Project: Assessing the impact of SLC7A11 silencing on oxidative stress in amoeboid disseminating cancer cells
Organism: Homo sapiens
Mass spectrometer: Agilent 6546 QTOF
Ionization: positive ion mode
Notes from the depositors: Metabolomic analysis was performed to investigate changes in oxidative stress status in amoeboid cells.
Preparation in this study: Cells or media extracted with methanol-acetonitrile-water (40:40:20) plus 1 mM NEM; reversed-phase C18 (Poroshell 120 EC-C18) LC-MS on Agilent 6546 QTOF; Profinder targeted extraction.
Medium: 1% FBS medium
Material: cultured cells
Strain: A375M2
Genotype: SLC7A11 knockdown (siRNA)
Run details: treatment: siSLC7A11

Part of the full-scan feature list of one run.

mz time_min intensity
1065.474 10.39 5.7e3
648.750 10.39 5.5e3
854.010 10.39 5.4e3
808.757 10.39 4.9e3
491.295 10.39 4.9e3
670.736 10.39 4.6e3
854.081 10.41 7.5e3
797.354 10.41 6.9e3
919.697 10.41 6.7e3
854.301 10.41 6.7e3
919.933 10.41 6.6e3
1028.687 10.41 6.3e3
920.007 10.41 6.1e3
797.278 10.41 6.1e3
845.146 10.41 5.7e3
845.221 10.41 5.7e3
1086.918 10.41 5.7e3
797.142 10.41 5.0e3
1131.574 10.41 5.0e3
1028.805 10.41 4.8e3
1065.732 10.43 9.7e3
1141.639 10.43 8.9e3
854.367 10.43 6.4e3
999.185 10.43 6.2e3
854.161 10.43 6.2e3
1077.324 10.43 5.9e3
998.995 10.43 5.9e3
870.746 10.43 5.4e3
764.781 10.43 5.1e3
1067.138 10.43 5.1e3
786.764 10.43 4.9e3
857.656 10.43 4.7e3
854.226 10.44 1.1e4
1065.535 10.44 8.1e3
1065.459 10.44 8.0e3
797.415 10.44 7.5e3
1141.781 10.44 7.3e3
919.555 10.44 7.0e3
295.113 10.44 6.7e3
996.427 10.44 6.2e3
919.850 10.44 6.2e3
1229.383 10.44 5.7e3
1141.499 10.44 5.5e3
1141.567 10.44 5.4e3
1077.400 10.44 5.4e3
1085.673 10.44 5.1e3
998.931 10.44 5.1e3
1007.252 10.44 4.9e3
1065.924 10.44 4.8e3
1154.067 10.44 4.7e3
414.128 10.46 1.2e4
1065.663 10.46 8.3e3
1065.523 10.46 8.3e3
1150.425 10.46 7.3e3
999.058 10.46 7.2e3
1074.197 10.46 7.2e3
1006.691 10.46 6.7e3
396.884 10.46 6.7e3
1141.709 10.46 6.3e3
1007.059 10.46 6.1e3
999.114 10.46 5.8e3
1085.656 10.46 5.6e3
855.651 10.46 4.8e3
1006.680 10.48 8.5e3
1073.732 10.48 6.9e3
1150.492 10.48 6.9e3
1150.640 10.48 6.7e3
1085.735 10.48 6.1e3
1163.283 10.48 5.8e3
1075.471 10.48 5.3e3
1073.749 10.48 4.8e3
1065.606 10.49 1.0e4
1073.794 10.49 9.4e3
978.637 10.49 6.5e3
947.707 10.49 6.5e3
1006.930 10.49 6.4e3
1067.063 10.49 6.4e3
671.341 10.49 5.7e3
975.063 10.49 5.7e3
947.761 10.49 5.4e3
1085.605 10.49 4.9e3
166.046 10.51 9.8e3
296.158 10.51 8.5e3
980.383 10.51 8.4e3
1006.875 10.51 8.3e3
1006.812 10.51 7.7e3
1073.863 10.51 7.3e3
1150.501 10.51 6.8e3
980.713 10.51 6.6e3
1063.516 10.51 6.0e3
1006.744 10.51 5.9e3
103.955 10.51 5.2e3
980.301 10.51 5.1e3
1065.250 10.51 5.0e3
1007.003 10.51 4.9e3
1150.284 10.51 4.9e3
1085.468 10.51 4.7e3
978.470 10.51 4.7e3
1150.570 10.53 8.0e3
1073.928 10.53 8.0e3
